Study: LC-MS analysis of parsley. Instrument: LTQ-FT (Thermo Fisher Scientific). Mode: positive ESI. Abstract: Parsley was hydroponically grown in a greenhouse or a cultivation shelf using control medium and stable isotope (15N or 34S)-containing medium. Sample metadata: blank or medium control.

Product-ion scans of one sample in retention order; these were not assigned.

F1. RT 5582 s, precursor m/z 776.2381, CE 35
Mz 281.067 Int 638, Mz 282.086 Int 316, Mz 341.130 Int 194, Mz 355.194 Int 367
Mz 444.855 Int 233, Mz 504.115 Int 526, Mz 505.004 Int 365, Mz 741.901 Int 1000
Mz 742.745 Int 396, Mz 745.389 Int 173, Mz 755.119 Int 173, Mz 759.564 Int 442
Mz 760.384 Int 406, Mz 771.837 Int 173

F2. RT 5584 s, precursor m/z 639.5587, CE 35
Mz 218.990 Int 83, Mz 369.252 Int 187, Mz 371.304 Int 232, Mz 373.408 Int 104
Mz 387.277 Int 346, Mz 389.312 Int 997, Mz 391.310 Int 130, Mz 407.009 Int 456
Mz 412.104 Int 66, Mz 590.344 Int 88, Mz 593.233 Int 117, Mz 603.321 Int 133
Mz 611.631 Int 213, Mz 621.458 Int 1000

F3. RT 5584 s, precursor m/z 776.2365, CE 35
Mz 281.308 Int 170, Mz 298.067 Int 126, Mz 355.222 Int 439, Mz 371.434 Int 190
Mz 398.803 Int 164, Mz 429.130 Int 202, Mz 430.965 Int 146, Mz 446.175 Int 274
Mz 503.080 Int 194, Mz 504.842 Int 327, Mz 611.633 Int 147, Mz 742.596 Int 787
Mz 759.417 Int 237, Mz 760.285 Int 1000

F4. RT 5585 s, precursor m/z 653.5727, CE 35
Mz 188.883 Int 67, Mz 201.007 Int 113, Mz 214.923 Int 98, Mz 229.202 Int 78
Mz 341.363 Int 78, Mz 355.231 Int 131, Mz 383.218 Int 543, Mz 384.460 Int 336
Mz 389.352 Int 73, Mz 401.216 Int 250, Mz 402.355 Int 77, Mz 619.345 Int 76
Mz 635.546 Int 193, Mz 636.608 Int 1000

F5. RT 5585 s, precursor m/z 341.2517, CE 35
Mz 168.958 Int 46, Mz 173.073 Int 79, Mz 295.201 Int 45, Mz 299.227 Int 51
Mz 305.261 Int 82, Mz 323.328 Int 1000

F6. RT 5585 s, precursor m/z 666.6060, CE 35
Mz 384.227 Int 293, Mz 433.505 Int 569, Mz 467.345 Int 295, Mz 611.597 Int 245
Mz 617.184 Int 261, Mz 622.220 Int 376, Mz 625.003 Int 228, Mz 627.143 Int 494
Mz 632.340 Int 338, Mz 633.474 Int 261, Mz 637.129 Int 471, Mz 645.773 Int 328
Mz 649.935 Int 1000, Mz 650.700 Int 637

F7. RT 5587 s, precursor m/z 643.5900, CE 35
Mz 348.426 Int 93, Mz 371.779 Int 172, Mz 392.154 Int 115, Mz 460.837 Int 108
Mz 479.312 Int 129, Mz 596.279 Int 224, Mz 597.990 Int 333, Mz 601.938 Int 495
Mz 608.245 Int 93, Mz 621.116 Int 100, Mz 623.351 Int 137, Mz 624.531 Int 180
Mz 625.477 Int 1000, Mz 626.413 Int 130

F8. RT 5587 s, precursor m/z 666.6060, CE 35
Mz 207.089 Int 187, Mz 448.418 Int 210, Mz 466.532 Int 198, Mz 489.595 Int 199
Mz 524.921 Int 259, Mz 577.496 Int 187, Mz 579.161 Int 431, Mz 609.469 Int 327
Mz 621.716 Int 292, Mz 623.586 Int 199, Mz 627.346 Int 331, Mz 639.415 Int 151
Mz 642.743 Int 281, Mz 648.402 Int 1000

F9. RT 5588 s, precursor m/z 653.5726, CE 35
Mz 186.977 Int 88, Mz 200.983 Int 91, Mz 229.089 Int 137, Mz 353.408 Int 130
Mz 370.421 Int 113, Mz 383.392 Int 930, Mz 384.388 Int 646, Mz 388.404 Int 143
Mz 390.252 Int 113, Mz 401.210 Int 170, Mz 403.408 Int 98, Mz 439.401 Int 130
Mz 636.093 Int 891, Mz 636.826 Int 1000

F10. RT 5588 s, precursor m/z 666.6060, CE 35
Mz 283.243 Int 669, Mz 305.144 Int 231, Mz 383.267 Int 252, Mz 518.460 Int 349
Mz 542.803 Int 234, Mz 588.336 Int 321, Mz 601.654 Int 306, Mz 605.252 Int 251
Mz 619.733 Int 355, Mz 623.127 Int 659, Mz 627.195 Int 422, Mz 640.052 Int 317
Mz 649.805 Int 1000, Mz 650.839 Int 530

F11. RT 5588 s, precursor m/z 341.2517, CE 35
Mz 135.040 Int 42, Mz 158.879 Int 50, Mz 173.109 Int 92, Mz 211.096 Int 41
Mz 245.293 Int 46, Mz 247.251 Int 68, Mz 305.154 Int 72, Mz 323.265 Int 1000

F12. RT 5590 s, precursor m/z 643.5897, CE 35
Mz 224.281 Int 161, Mz 243.188 Int 245, Mz 310.346 Int 218, Mz 335.344 Int 189
Mz 372.247 Int 175, Mz 393.267 Int 175, Mz 494.157 Int 175, Mz 569.180 Int 273
Mz 597.249 Int 175, Mz 620.674 Int 189, Mz 625.365 Int 1000, Mz 626.565 Int 312
Mz 627.701 Int 201, Mz 633.901 Int 245

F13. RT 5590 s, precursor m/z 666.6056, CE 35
Mz 271.289 Int 419, Mz 309.276 Int 500, Mz 370.074 Int 299, Mz 465.425 Int 378
Mz 474.719 Int 318, Mz 546.634 Int 421, Mz 579.549 Int 298, Mz 602.327 Int 320
Mz 606.588 Int 320, Mz 610.603 Int 299, Mz 625.105 Int 279, Mz 631.577 Int 473
Mz 645.625 Int 339, Mz 648.685 Int 1000

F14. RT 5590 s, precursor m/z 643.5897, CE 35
Mz 341.340 Int 216, Mz 440.441 Int 154, Mz 479.570 Int 228, Mz 515.882 Int 154
Mz 560.336 Int 142, Mz 577.328 Int 142, Mz 585.058 Int 167, Mz 594.060 Int 117
Mz 608.384 Int 129, Mz 618.383 Int 117, Mz 621.601 Int 216, Mz 626.313 Int 1000
Mz 627.575 Int 463, Mz 635.868 Int 507

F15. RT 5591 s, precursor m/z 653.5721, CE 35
Mz 200.989 Int 245, Mz 215.144 Int 140, Mz 233.206 Int 91, Mz 265.111 Int 84
Mz 271.210 Int 85, Mz 383.377 Int 648, Mz 384.382 Int 224, Mz 402.373 Int 124
Mz 439.460 Int 76, Mz 471.460 Int 139, Mz 605.515 Int 119, Mz 618.561 Int 86
Mz 635.984 Int 206, Mz 636.713 Int 1000

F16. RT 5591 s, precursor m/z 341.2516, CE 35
Mz 121.078 Int 46, Mz 159.080 Int 45, Mz 173.066 Int 70, Mz 187.089 Int 43
Mz 247.180 Int 97, Mz 295.293 Int 43, Mz 300.096 Int 44, Mz 305.312 Int 78
Mz 323.364 Int 1000

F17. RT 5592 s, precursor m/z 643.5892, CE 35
Mz 346.248 Int 226, Mz 353.359 Int 240, Mz 389.023 Int 241, Mz 453.379 Int 223
Mz 475.476 Int 245, Mz 514.259 Int 240, Mz 555.643 Int 230, Mz 561.523 Int 208
Mz 596.691 Int 448, Mz 598.697 Int 431, Mz 599.623 Int 256, Mz 611.033 Int 321
Mz 623.526 Int 208, Mz 625.566 Int 1000

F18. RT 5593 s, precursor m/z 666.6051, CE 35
Mz 312.972 Int 288, Mz 425.242 Int 328, Mz 498.401 Int 288, Mz 511.390 Int 268
Mz 530.708 Int 406, Mz 617.049 Int 486, Mz 621.051 Int 486, Mz 622.538 Int 773
Mz 639.877 Int 525, Mz 642.761 Int 565, Mz 643.371 Int 287, Mz 648.431 Int 515
Mz 656.762 Int 1000, Mz 657.880 Int 596

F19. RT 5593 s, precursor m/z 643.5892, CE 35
Mz 304.865 Int 203, Mz 413.444 Int 144, Mz 483.481 Int 126, Mz 516.213 Int 213
Mz 586.136 Int 143, Mz 595.058 Int 272, Mz 599.071 Int 173, Mz 601.030 Int 202
Mz 614.644 Int 134, Mz 616.655 Int 124, Mz 621.879 Int 126, Mz 626.459 Int 1000
Mz 627.312 Int 124, Mz 635.626 Int 181

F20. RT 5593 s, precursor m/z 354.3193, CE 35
Mz 295.203 Int 72, Mz 313.208 Int 1000, Mz 331.023 Int 486, Mz 336.366 Int 119

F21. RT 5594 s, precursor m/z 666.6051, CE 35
Mz 311.369 Int 108, Mz 434.776 Int 130, Mz 453.253 Int 98, Mz 570.522 Int 114
Mz 597.470 Int 201, Mz 622.156 Int 151, Mz 625.768 Int 108, Mz 632.361 Int 120
Mz 637.313 Int 116, Mz 641.129 Int 107, Mz 649.747 Int 300, Mz 650.450 Int 1000
Mz 651.315 Int 262, Mz 652.588 Int 276

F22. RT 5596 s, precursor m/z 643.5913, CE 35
Mz 291.112 Int 215, Mz 392.734 Int 257, Mz 466.859 Int 161, Mz 550.302 Int 183
Mz 556.597 Int 172, Mz 598.415 Int 289, Mz 608.505 Int 303, Mz 609.444 Int 450
Mz 613.240 Int 172, Mz 621.819 Int 161, Mz 623.992 Int 237, Mz 626.560 Int 1000
Mz 627.659 Int 195, Mz 640.406 Int 206

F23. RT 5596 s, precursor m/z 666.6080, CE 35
Mz 336.343 Int 141, Mz 337.119 Int 305, Mz 371.105 Int 194, Mz 389.323 Int 117
Mz 446.305 Int 117, Mz 469.575 Int 344, Mz 507.317 Int 133, Mz 606.174 Int 141
Mz 614.312 Int 314, Mz 620.622 Int 140, Mz 621.447 Int 220, Mz 646.688 Int 149
Mz 649.538 Int 1000, Mz 650.332 Int 240

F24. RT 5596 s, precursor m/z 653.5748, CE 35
Mz 201.116 Int 83, Mz 214.980 Int 40, Mz 323.332 Int 45, Mz 371.216 Int 58
Mz 383.402 Int 301, Mz 389.393 Int 81, Mz 401.142 Int 138, Mz 407.064 Int 128
Mz 443.286 Int 67, Mz 635.542 Int 1000

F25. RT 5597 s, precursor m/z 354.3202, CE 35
Mz 295.303 Int 73, Mz 313.279 Int 1000, Mz 331.117 Int 501, Mz 336.367 Int 71

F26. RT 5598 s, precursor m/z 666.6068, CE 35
Mz 311.280 Int 137, Mz 389.353 Int 272, Mz 407.350 Int 217, Mz 420.086 Int 137
Mz 484.161 Int 261, Mz 540.638 Int 249, Mz 606.599 Int 208, Mz 621.655 Int 251
Mz 626.063 Int 229, Mz 631.427 Int 168, Mz 644.258 Int 148, Mz 648.788 Int 572
Mz 649.688 Int 1000, Mz 650.659 Int 196

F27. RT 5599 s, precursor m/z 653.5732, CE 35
Mz 219.111 Int 61, Mz 341.162 Int 48, Mz 355.271 Int 104, Mz 371.311 Int 56
Mz 383.362 Int 308, Mz 389.404 Int 91, Mz 406.833 Int 87, Mz 431.291 Int 42
Mz 635.618 Int 1000

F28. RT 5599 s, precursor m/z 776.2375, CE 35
Mz 248.941 Int 182, Mz 281.158 Int 891, Mz 299.007 Int 219, Mz 341.146 Int 237
Mz 371.157 Int 348, Mz 413.284 Int 108, Mz 429.242 Int 1000, Mz 445.061 Int 329
Mz 503.062 Int 790, Mz 533.401 Int 114, Mz 678.746 Int 179, Mz 740.567 Int 728
Mz 757.548 Int 755, Mz 758.731 Int 479

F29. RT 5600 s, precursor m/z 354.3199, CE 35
Mz 295.215 Int 85, Mz 313.194 Int 1000, Mz 331.158 Int 505, Mz 336.283 Int 146
Mz 337.401 Int 71

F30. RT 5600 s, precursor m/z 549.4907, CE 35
Mz 237.099 Int 338, Mz 239.113 Int 473, Mz 255.194 Int 152, Mz 295.291 Int 121
Mz 310.299 Int 124, Mz 369.097 Int 207, Mz 486.430 Int 142, Mz 503.381 Int 329
Mz 504.348 Int 130, Mz 514.212 Int 133, Mz 530.951 Int 627, Mz 531.632 Int 1000
Mz 532.739 Int 129, Mz 533.436 Int 174

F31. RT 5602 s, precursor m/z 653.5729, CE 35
Mz 243.094 Int 40, Mz 355.138 Int 45, Mz 369.335 Int 51, Mz 383.262 Int 382
Mz 387.168 Int 43, Mz 389.226 Int 96, Mz 401.251 Int 146, Mz 403.000 Int 50
Mz 406.792 Int 88, Mz 599.602 Int 64, Mz 635.614 Int 1000

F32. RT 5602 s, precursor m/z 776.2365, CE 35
Mz 249.026 Int 169, Mz 281.149 Int 1000, Mz 355.183 Int 161, Mz 370.999 Int 348
Mz 429.337 Int 315, Mz 445.150 Int 291, Mz 451.692 Int 156, Mz 485.652 Int 123
Mz 502.899 Int 709, Mz 518.906 Int 114, Mz 713.759 Int 101, Mz 740.725 Int 547
Mz 757.446 Int 243, Mz 758.289 Int 658

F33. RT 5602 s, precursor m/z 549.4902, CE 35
Mz 179.060 Int 199, Mz 219.023 Int 131, Mz 237.178 Int 717, Mz 239.086 Int 576
Mz 310.341 Int 291, Mz 331.408 Int 122, Mz 475.441 Int 122, Mz 477.395 Int 124
Mz 505.361 Int 217, Mz 513.888 Int 141, Mz 526.313 Int 218, Mz 530.580 Int 519
Mz 531.629 Int 1000, Mz 540.076 Int 256

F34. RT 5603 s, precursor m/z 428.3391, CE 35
Mz 185.838 Int 161, Mz 236.191 Int 124, Mz 238.930 Int 168, Mz 306.974 Int 223
Mz 331.325 Int 142, Mz 344.212 Int 123, Mz 368.190 Int 350, Mz 369.347 Int 178
Mz 383.829 Int 239, Mz 387.319 Int 141, Mz 404.697 Int 142, Mz 410.205 Int 1000
Mz 410.910 Int 271, Mz 414.234 Int 144

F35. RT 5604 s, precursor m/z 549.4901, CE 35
Mz 218.899 Int 276, Mz 224.128 Int 159, Mz 239.075 Int 273, Mz 267.170 Int 207
Mz 296.371 Int 1000, Mz 309.343 Int 195, Mz 364.837 Int 172, Mz 427.827 Int 174
Mz 498.845 Int 195, Mz 525.749 Int 338, Mz 530.750 Int 299, Mz 531.462 Int 531
Mz 532.344 Int 160, Mz 533.335 Int 232

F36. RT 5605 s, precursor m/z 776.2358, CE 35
Mz 281.142 Int 330, Mz 285.192 Int 199, Mz 297.113 Int 115, Mz 299.901 Int 109
Mz 356.194 Int 134, Mz 429.058 Int 210, Mz 445.445 Int 196, Mz 503.152 Int 1000
Mz 504.129 Int 299, Mz 591.444 Int 236, Mz 740.668 Int 371, Mz 741.662 Int 756
Mz 758.574 Int 748, Mz 759.427 Int 517

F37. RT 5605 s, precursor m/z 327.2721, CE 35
Mz 128.961 Int 50, Mz 142.901 Int 40, Mz 213.159 Int 45, Mz 214.165 Int 47
Mz 228.064 Int 42, Mz 249.254 Int 52, Mz 282.294 Int 49, Mz 296.993 Int 72
Mz 309.229 Int 404, Mz 310.173 Int 1000

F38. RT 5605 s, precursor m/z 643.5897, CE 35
Mz 380.212 Int 203, Mz 395.358 Int 182, Mz 425.101 Int 269, Mz 513.465 Int 288
Mz 538.492 Int 290, Mz 585.337 Int 204, Mz 587.866 Int 414, Mz 593.386 Int 289
Mz 599.118 Int 623, Mz 599.797 Int 309, Mz 617.604 Int 182, Mz 627.481 Int 1000
Mz 628.083 Int 311, Mz 628.995 Int 211

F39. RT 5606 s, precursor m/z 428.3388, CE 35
Mz 127.920 Int 89, Mz 157.133 Int 179, Mz 204.905 Int 257, Mz 226.985 Int 99
Mz 242.206 Int 135, Mz 311.092 Int 89, Mz 315.188 Int 198, Mz 379.255 Int 83
Mz 387.198 Int 213, Mz 400.384 Int 128, Mz 407.194 Int 125, Mz 409.454 Int 648
Mz 410.389 Int 1000, Mz 416.057 Int 89

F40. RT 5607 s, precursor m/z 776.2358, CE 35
Mz 281.182 Int 620, Mz 282.167 Int 277, Mz 325.277 Int 305, Mz 371.008 Int 409
Mz 371.975 Int 432, Mz 429.158 Int 445, Mz 445.146 Int 299, Mz 715.516 Int 301
Mz 732.684 Int 344, Mz 734.696 Int 244, Mz 740.599 Int 1000, Mz 741.849 Int 295
Mz 758.627 Int 536, Mz 759.527 Int 370

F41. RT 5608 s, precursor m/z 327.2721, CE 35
Mz 128.916 Int 48, Mz 213.186 Int 58, Mz 249.179 Int 49, Mz 250.239 Int 45
Mz 282.265 Int 44, Mz 309.241 Int 383, Mz 310.245 Int 1000

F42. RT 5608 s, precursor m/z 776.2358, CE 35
Mz 341.198 Int 413, Mz 371.171 Int 543, Mz 429.162 Int 426, Mz 430.276 Int 535
Mz 446.699 Int 463, Mz 503.084 Int 436, Mz 504.103 Int 538, Mz 505.002 Int 704
Mz 703.548 Int 587, Mz 717.486 Int 493, Mz 741.670 Int 457, Mz 742.512 Int 855
Mz 759.572 Int 1000, Mz 760.332 Int 447

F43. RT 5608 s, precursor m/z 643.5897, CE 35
Mz 349.181 Int 168, Mz 375.228 Int 198, Mz 423.894 Int 114, Mz 499.483 Int 146
Mz 521.407 Int 124, Mz 555.769 Int 189, Mz 587.975 Int 178, Mz 599.093 Int 252
Mz 609.173 Int 269, Mz 610.243 Int 114, Mz 621.722 Int 157, Mz 626.947 Int 135
Mz 627.566 Int 1000, Mz 636.502 Int 526

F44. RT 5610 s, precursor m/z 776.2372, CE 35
Mz 281.208 Int 346, Mz 341.271 Int 483, Mz 355.387 Int 568, Mz 372.159 Int 262
Mz 444.916 Int 246, Mz 503.157 Int 364, Mz 504.100 Int 458, Mz 576.629 Int 238
Mz 591.400 Int 329, Mz 706.471 Int 333, Mz 741.082 Int 1000, Mz 741.932 Int 357
Mz 758.754 Int 760, Mz 759.574 Int 475

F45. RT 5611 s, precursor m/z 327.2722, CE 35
Mz 128.987 Int 61, Mz 142.948 Int 62, Mz 213.155 Int 54, Mz 214.184 Int 61
Mz 249.200 Int 47, Mz 282.291 Int 78, Mz 292.281 Int 49, Mz 297.217 Int 56
Mz 310.326 Int 1000

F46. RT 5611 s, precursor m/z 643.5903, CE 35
Mz 316.112 Int 70, Mz 358.665 Int 65, Mz 374.076 Int 70, Mz 393.107 Int 86
Mz 426.209 Int 60, Mz 443.373 Int 65, Mz 473.445 Int 65, Mz 518.277 Int 91
Mz 552.337 Int 81, Mz 582.015 Int 92, Mz 599.088 Int 76, Mz 617.807 Int 70
Mz 627.222 Int 1000, Mz 638.604 Int 102

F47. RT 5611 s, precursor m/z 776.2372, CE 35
Mz 267.185 Int 502, Mz 429.033 Int 359, Mz 446.044 Int 335, Mz 447.271 Int 221
Mz 504.385 Int 292, Mz 590.728 Int 207, Mz 644.317 Int 287, Mz 701.011 Int 218
Mz 741.701 Int 1000, Mz 742.693 Int 859, Mz 758.786 Int 178, Mz 759.392 Int 772
Mz 760.498 Int 536, Mz 764.192 Int 309

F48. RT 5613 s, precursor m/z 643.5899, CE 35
Mz 206.986 Int 356, Mz 223.001 Int 317, Mz 295.209 Int 258, Mz 335.695 Int 375
Mz 362.203 Int 413, Mz 393.427 Int 241, Mz 432.996 Int 317, Mz 456.407 Int 298
Mz 594.245 Int 302, Mz 607.371 Int 575, Mz 619.554 Int 509, Mz 625.255 Int 1000
Mz 625.979 Int 478, Mz 626.643 Int 244

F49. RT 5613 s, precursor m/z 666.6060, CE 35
Mz 311.376 Int 500, Mz 319.220 Int 189, Mz 396.654 Int 127, Mz 523.611 Int 148
Mz 586.067 Int 148, Mz 599.635 Int 329, Mz 602.035 Int 146, Mz 617.692 Int 128
Mz 622.902 Int 130, Mz 625.652 Int 356, Mz 629.614 Int 148, Mz 631.051 Int 138
Mz 631.732 Int 148, Mz 648.400 Int 1000

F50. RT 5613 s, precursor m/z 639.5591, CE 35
Mz 369.354 Int 238, Mz 371.270 Int 142, Mz 387.298 Int 185, Mz 389.273 Int 1000
Mz 406.467 Int 152, Mz 407.157 Int 394, Mz 447.397 Int 54, Mz 451.349 Int 73
Mz 563.510 Int 45, Mz 595.573 Int 55, Mz 611.594 Int 151, Mz 621.542 Int 930
Mz 622.677 Int 52, Mz 630.193 Int 135

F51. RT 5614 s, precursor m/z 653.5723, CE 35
Mz 200.997 Int 235, Mz 218.995 Int 115, Mz 333.131 Int 118, Mz 355.264 Int 218
Mz 369.183 Int 213, Mz 383.424 Int 850, Mz 384.312 Int 238, Mz 389.450 Int 206
Mz 390.467 Int 163, Mz 401.286 Int 487, Mz 581.484 Int 113, Mz 618.967 Int 120
Mz 635.755 Int 598, Mz 636.710 Int 1000

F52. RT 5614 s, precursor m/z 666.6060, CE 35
Mz 269.125 Int 239, Mz 283.163 Int 214, Mz 289.332 Int 165, Mz 353.373 Int 177
Mz 493.841 Int 289, Mz 513.448 Int 200, Mz 596.672 Int 153, Mz 619.731 Int 462
Mz 623.473 Int 408, Mz 624.977 Int 310, Mz 633.676 Int 240, Mz 650.167 Int 764
Mz 650.896 Int 1000, Mz 651.609 Int 309

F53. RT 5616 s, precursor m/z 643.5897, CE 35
Mz 231.117 Int 376, Mz 279.222 Int 227, Mz 355.803 Int 244, Mz 370.807 Int 276
Mz 437.840 Int 292, Mz 575.586 Int 329, Mz 584.184 Int 245, Mz 585.186 Int 262
Mz 589.517 Int 211, Mz 609.518 Int 228, Mz 611.150 Int 333, Mz 615.663 Int 295
Mz 625.406 Int 1000, Mz 630.147 Int 299

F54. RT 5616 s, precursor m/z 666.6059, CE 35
Mz 311.351 Int 343, Mz 347.014 Int 225, Mz 436.188 Int 244, Mz 499.099 Int 225
Mz 508.616 Int 480, Mz 625.625 Int 398, Mz 631.411 Int 458, Mz 634.552 Int 245
Mz 635.513 Int 304, Mz 646.297 Int 342, Mz 647.809 Int 245, Mz 648.761 Int 795
Mz 649.611 Int 1000, Mz 657.200 Int 319

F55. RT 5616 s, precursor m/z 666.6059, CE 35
Mz 283.355 Int 589, Mz 336.161 Int 257, Mz 355.175 Int 301, Mz 415.425 Int 279
Mz 429.197 Int 297, Mz 526.419 Int 320, Mz 579.125 Int 278, Mz 608.491 Int 241
Mz 619.381 Int 537, Mz 621.753 Int 498, Mz 649.697 Int 968, Mz 650.359 Int 497
Mz 651.133 Int 1000, Mz 651.838 Int 299

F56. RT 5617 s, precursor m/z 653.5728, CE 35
Mz 327.191 Int 72, Mz 342.306 Int 64, Mz 369.446 Int 130, Mz 371.159 Int 104
Mz 383.370 Int 916, Mz 384.425 Int 176, Mz 385.445 Int 66, Mz 389.406 Int 134
Mz 402.385 Int 57, Mz 403.295 Int 59, Mz 472.575 Int 93, Mz 635.774 Int 524
Mz 636.698 Int 1000, Mz 642.323 Int 75

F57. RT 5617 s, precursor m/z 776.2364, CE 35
Mz 281.161 Int 859, Mz 282.144 Int 337, Mz 367.381 Int 178, Mz 371.148 Int 258
Mz 429.959 Int 337, Mz 446.159 Int 403, Mz 447.264 Int 300, Mz 503.928 Int 366
Mz 504.926 Int 263, Mz 629.566 Int 231, Mz 742.001 Int 490, Mz 746.278 Int 225
Mz 759.614 Int 1000, Mz 760.337 Int 255

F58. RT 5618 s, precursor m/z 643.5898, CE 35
Mz 335.395 Int 358, Mz 428.742 Int 137, Mz 430.356 Int 123, Mz 450.459 Int 130
Mz 530.665 Int 102, Mz 538.218 Int 80, Mz 555.509 Int 116, Mz 575.285 Int 137
Mz 583.353 Int 81, Mz 598.453 Int 241, Mz 607.790 Int 101, Mz 611.379 Int 202
Mz 625.312 Int 1000, Mz 626.360 Int 285

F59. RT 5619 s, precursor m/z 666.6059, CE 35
Mz 336.263 Int 148, Mz 491.538 Int 161, Mz 534.845 Int 176, Mz 590.026 Int 161
Mz 606.699 Int 199, Mz 617.572 Int 316, Mz 620.133 Int 417, Mz 623.609 Int 161
Mz 625.159 Int 271, Mz 634.675 Int 172, Mz 635.592 Int 248, Mz 643.037 Int 251
Mz 647.689 Int 542, Mz 648.651 Int 1000

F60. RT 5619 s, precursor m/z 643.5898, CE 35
Mz 458.818 Int 301, Mz 495.497 Int 283, Mz 509.190 Int 453, Mz 531.793 Int 262
Mz 541.959 Int 297, Mz 557.524 Int 282, Mz 571.880 Int 434, Mz 577.053 Int 336
Mz 586.426 Int 317, Mz 587.780 Int 379, Mz 622.901 Int 521, Mz 623.753 Int 416
Mz 626.395 Int 1000, Mz 627.116 Int 715

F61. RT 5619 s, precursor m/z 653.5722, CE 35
Mz 201.073 Int 116, Mz 215.116 Int 187, Mz 247.256 Int 105, Mz 351.254 Int 105
Mz 355.298 Int 250, Mz 383.357 Int 1000, Mz 384.395 Int 209, Mz 389.180 Int 128
Mz 401.373 Int 400, Mz 463.663 Int 91, Mz 599.547 Int 107, Mz 609.259 Int 129
Mz 635.616 Int 513, Mz 636.633 Int 878

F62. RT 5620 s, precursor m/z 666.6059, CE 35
Mz 312.246 Int 108, Mz 329.221 Int 168, Mz 338.413 Int 116, Mz 440.970 Int 115
Mz 483.501 Int 101, Mz 508.215 Int 131, Mz 605.215 Int 232, Mz 615.016 Int 116
Mz 619.264 Int 173, Mz 626.989 Int 175, Mz 633.436 Int 101, Mz 648.591 Int 109
Mz 649.829 Int 272, Mz 650.742 Int 1000

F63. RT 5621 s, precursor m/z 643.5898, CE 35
Mz 227.282 Int 161, Mz 309.321 Int 192, Mz 357.075 Int 176, Mz 493.424 Int 284
Mz 548.219 Int 176, Mz 581.423 Int 176, Mz 585.086 Int 214, Mz 587.204 Int 176
Mz 600.364 Int 340, Mz 608.985 Int 195, Mz 612.327 Int 455, Mz 613.237 Int 238
Mz 626.420 Int 1000, Mz 627.524 Int 702

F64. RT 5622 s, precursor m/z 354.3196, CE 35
Mz 295.198 Int 71, Mz 313.214 Int 1000, Mz 331.121 Int 486, Mz 336.272 Int 135
Mz 337.274 Int 56

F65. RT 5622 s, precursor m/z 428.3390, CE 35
Mz 145.109 Int 78, Mz 284.325 Int 111, Mz 298.091 Int 83, Mz 301.871 Int 78
Mz 313.325 Int 140, Mz 361.292 Int 83, Mz 366.242 Int 113, Mz 368.208 Int 111
Mz 372.340 Int 94, Mz 378.139 Int 74, Mz 387.204 Int 188, Mz 410.303 Int 1000
Mz 414.307 Int 110, Mz 415.861 Int 84

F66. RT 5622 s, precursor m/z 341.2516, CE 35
Mz 173.026 Int 76, Mz 247.245 Int 62, Mz 305.343 Int 48, Mz 323.344 Int 1000

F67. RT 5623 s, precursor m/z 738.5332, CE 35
Mz 271.079 Int 323, Mz 367.355 Int 682, Mz 398.274 Int 707, Mz 425.416 Int 558
Mz 459.783 Int 422, Mz 533.614 Int 297, Mz 568.597 Int 479, Mz 587.925 Int 349
Mz 649.033 Int 297, Mz 659.003 Int 875, Mz 709.347 Int 299, Mz 719.846 Int 1000
Mz 721.697 Int 619, Mz 734.884 Int 531

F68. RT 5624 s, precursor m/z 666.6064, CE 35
Mz 310.218 Int 116, Mz 319.285 Int 79, Mz 347.281 Int 79, Mz 473.288 Int 132
Mz 496.483 Int 73, Mz 522.939 Int 79, Mz 541.184 Int 102, Mz 607.670 Int 73
Mz 625.790 Int 239, Mz 634.097 Int 97, Mz 636.630 Int 91, Mz 644.018 Int 150
Mz 649.573 Int 1000, Mz 658.134 Int 85

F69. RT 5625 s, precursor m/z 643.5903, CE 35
Mz 245.127 Int 158, Mz 335.386 Int 214, Mz 407.020 Int 172, Mz 409.291 Int 158
Mz 458.740 Int 385, Mz 488.944 Int 247, Mz 522.998 Int 227, Mz 547.011 Int 158
Mz 585.350 Int 214, Mz 603.230 Int 343, Mz 613.966 Int 228, Mz 625.976 Int 145
Mz 626.737 Int 1000, Mz 635.071 Int 147

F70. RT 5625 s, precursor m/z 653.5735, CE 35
Mz 191.075 Int 47, Mz 201.081 Int 50, Mz 215.087 Int 47, Mz 355.224 Int 123
Mz 369.417 Int 108, Mz 371.231 Int 64, Mz 383.443 Int 440, Mz 389.308 Int 104
Mz 400.791 Int 59, Mz 401.438 Int 84, Mz 403.344 Int 50, Mz 407.023 Int 72
Mz 635.711 Int 1000

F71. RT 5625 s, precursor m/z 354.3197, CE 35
Mz 295.190 Int 76, Mz 313.182 Int 1000, Mz 331.243 Int 410, Mz 336.265 Int 139
Mz 337.314 Int 43

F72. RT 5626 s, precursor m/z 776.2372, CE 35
Mz 223.088 Int 127, Mz 281.151 Int 751, Mz 355.144 Int 180, Mz 429.100 Int 461
Mz 445.120 Int 299, Mz 503.065 Int 826, Mz 723.389 Int 122, Mz 729.679 Int 157
Mz 740.438 Int 1000, Mz 741.357 Int 155, Mz 752.756 Int 216, Mz 756.962 Int 175
Mz 758.288 Int 350, Mz 759.434 Int 147

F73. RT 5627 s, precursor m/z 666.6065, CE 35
Mz 187.221 Int 114, Mz 371.373 Int 107, Mz 389.430 Int 134, Mz 408.055 Int 113
Mz 495.672 Int 209, Mz 569.611 Int 125, Mz 578.872 Int 108, Mz 587.187 Int 125
Mz 612.582 Int 114, Mz 623.358 Int 228, Mz 630.044 Int 307, Mz 648.996 Int 692
Mz 649.772 Int 1000, Mz 650.830 Int 253

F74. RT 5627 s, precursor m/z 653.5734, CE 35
Mz 187.052 Int 57, Mz 265.277 Int 60, Mz 323.383 Int 45, Mz 369.410 Int 54
Mz 371.335 Int 53, Mz 383.392 Int 327, Mz 389.374 Int 136, Mz 401.249 Int 122
Mz 635.522 Int 1000, Mz 636.597 Int 45

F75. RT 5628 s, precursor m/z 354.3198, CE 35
Mz 295.312 Int 50, Mz 313.306 Int 1000, Mz 331.135 Int 465, Mz 336.372 Int 108

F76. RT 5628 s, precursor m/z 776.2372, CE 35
Mz 265.134 Int 146, Mz 281.032 Int 1000, Mz 340.879 Int 143, Mz 371.046 Int 317
Mz 389.943 Int 152, Mz 429.240 Int 274, Mz 444.905 Int 305, Mz 502.945 Int 318
Mz 678.313 Int 141, Mz 689.973 Int 128, Mz 729.580 Int 141, Mz 740.754 Int 777
Mz 757.760 Int 374, Mz 759.685 Int 148

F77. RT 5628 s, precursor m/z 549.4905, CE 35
Mz 237.082 Int 210, Mz 239.124 Int 880, Mz 311.189 Int 137, Mz 313.236 Int 146
Mz 319.297 Int 215, Mz 415.359 Int 146, Mz 417.454 Int 155, Mz 435.491 Int 164
Mz 508.436 Int 188, Mz 509.317 Int 145, Mz 518.387 Int 304, Mz 530.758 Int 1000
Mz 531.389 Int 990, Mz 533.058 Int 325

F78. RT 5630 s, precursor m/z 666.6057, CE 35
Mz 345.258 Int 181, Mz 445.327 Int 106, Mz 457.356 Int 238, Mz 487.317 Int 127
Mz 488.845 Int 161, Mz 534.648 Int 128, Mz 551.549 Int 204, Mz 569.456 Int 141
Mz 591.331 Int 120, Mz 620.165 Int 113, Mz 623.512 Int 238, Mz 645.068 Int 141
Mz 648.746 Int 211, Mz 649.704 Int 1000

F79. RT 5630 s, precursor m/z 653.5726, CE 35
Mz 201.119 Int 84, Mz 215.028 Int 76, Mz 247.083 Int 43, Mz 265.288 Int 48
Mz 383.371 Int 333, Mz 389.398 Int 90, Mz 401.404 Int 109, Mz 635.547 Int 1000

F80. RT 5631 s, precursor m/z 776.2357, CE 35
Mz 281.143 Int 908, Mz 296.978 Int 431, Mz 298.953 Int 319, Mz 355.066 Int 461
Mz 370.898 Int 800, Mz 429.011 Int 986, Mz 502.884 Int 911, Mz 517.419 Int 291
Mz 573.295 Int 279, Mz 713.082 Int 293, Mz 739.962 Int 639, Mz 740.693 Int 598
Mz 757.459 Int 1000, Mz 758.278 Int 437

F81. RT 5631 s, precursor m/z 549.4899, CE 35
Mz 239.185 Int 154, Mz 265.118 Int 53, Mz 299.309 Int 71, Mz 324.354 Int 64
Mz 326.118 Int 64, Mz 329.348 Int 56, Mz 409.921 Int 60, Mz 489.286 Int 67
Mz 503.494 Int 162, Mz 508.071 Int 132, Mz 513.481 Int 224, Mz 519.908 Int 97
Mz 531.443 Int 1000, Mz 532.554 Int 137

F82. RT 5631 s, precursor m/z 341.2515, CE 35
Mz 121.026 Int 42, Mz 135.105 Int 51, Mz 143.009 Int 50, Mz 158.999 Int 52
Mz 172.957 Int 85, Mz 247.145 Int 82, Mz 295.238 Int 45, Mz 299.953 Int 69
Mz 305.354 Int 67, Mz 323.224 Int 1000

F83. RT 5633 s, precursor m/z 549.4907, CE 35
Mz 238.998 Int 193, Mz 297.290 Int 78, Mz 312.863 Int 121, Mz 378.411 Int 72
Mz 461.346 Int 90, Mz 475.345 Int 101, Mz 484.682 Int 143, Mz 489.118 Int 93
Mz 503.015 Int 91, Mz 513.655 Int 151, Mz 519.460 Int 90, Mz 524.078 Int 132
Mz 530.769 Int 357, Mz 531.440 Int 1000

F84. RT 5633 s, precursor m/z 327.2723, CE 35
Mz 129.062 Int 52, Mz 250.214 Int 57, Mz 282.338 Int 62, Mz 309.274 Int 401
Mz 310.250 Int 1000

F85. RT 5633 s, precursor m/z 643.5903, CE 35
Mz 442.496 Int 121, Mz 451.353 Int 96, Mz 505.713 Int 152, Mz 508.577 Int 121
Mz 529.634 Int 105, Mz 581.196 Int 89, Mz 585.354 Int 180, Mz 599.668 Int 196
Mz 604.319 Int 90, Mz 609.625 Int 285, Mz 611.614 Int 97, Mz 617.312 Int 98
Mz 624.275 Int 145, Mz 627.472 Int 1000

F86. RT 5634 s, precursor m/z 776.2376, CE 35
Mz 281.167 Int 1000, Mz 282.176 Int 219, Mz 341.203 Int 199, Mz 354.896 Int 171
Mz 370.926 Int 552, Mz 371.820 Int 271, Mz 429.227 Int 244, Mz 503.288 Int 832
Mz 575.505 Int 172, Mz 591.605 Int 205, Mz 706.415 Int 239, Mz 742.137 Int 240
Mz 758.347 Int 395, Mz 759.497 Int 247

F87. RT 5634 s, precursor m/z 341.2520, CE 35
Mz 135.061 Int 71, Mz 142.927 Int 50, Mz 158.992 Int 47, Mz 173.091 Int 91
Mz 210.985 Int 40, Mz 247.257 Int 93, Mz 299.096 Int 44, Mz 305.325 Int 49
Mz 323.254 Int 1000

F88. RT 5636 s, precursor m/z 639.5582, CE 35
Mz 191.070 Int 45, Mz 205.036 Int 117, Mz 373.163 Int 55, Mz 387.333 Int 114
Mz 389.352 Int 1000, Mz 406.966 Int 392, Mz 411.349 Int 57, Mz 483.496 Int 55
Mz 551.767 Int 50, Mz 595.190 Int 83, Mz 611.804 Int 161, Mz 615.622 Int 57
Mz 616.282 Int 49, Mz 621.605 Int 887

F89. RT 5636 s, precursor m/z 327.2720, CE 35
Mz 142.977 Int 60, Mz 213.158 Int 54, Mz 214.128 Int 49, Mz 227.202 Int 65
Mz 228.157 Int 41, Mz 249.257 Int 92, Mz 250.295 Int 71, Mz 282.326 Int 81
Mz 297.042 Int 42, Mz 309.344 Int 708, Mz 310.256 Int 1000

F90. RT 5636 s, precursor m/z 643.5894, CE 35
Mz 394.091 Int 102, Mz 415.156 Int 102, Mz 427.682 Int 125, Mz 585.555 Int 115
Mz 595.735 Int 110, Mz 605.318 Int 261, Mz 607.985 Int 209, Mz 609.450 Int 171
Mz 610.186 Int 165, Mz 617.545 Int 108, Mz 622.145 Int 122, Mz 627.284 Int 1000
Mz 628.278 Int 228, Mz 637.250 Int 117

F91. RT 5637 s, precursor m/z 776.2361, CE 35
Mz 281.131 Int 1000, Mz 282.166 Int 225, Mz 297.066 Int 293, Mz 370.967 Int 251
Mz 446.354 Int 308, Mz 503.089 Int 277, Mz 503.953 Int 455, Mz 623.616 Int 235
Mz 688.304 Int 316, Mz 729.097 Int 277, Mz 740.381 Int 702, Mz 741.385 Int 907
Mz 758.594 Int 516, Mz 759.480 Int 622
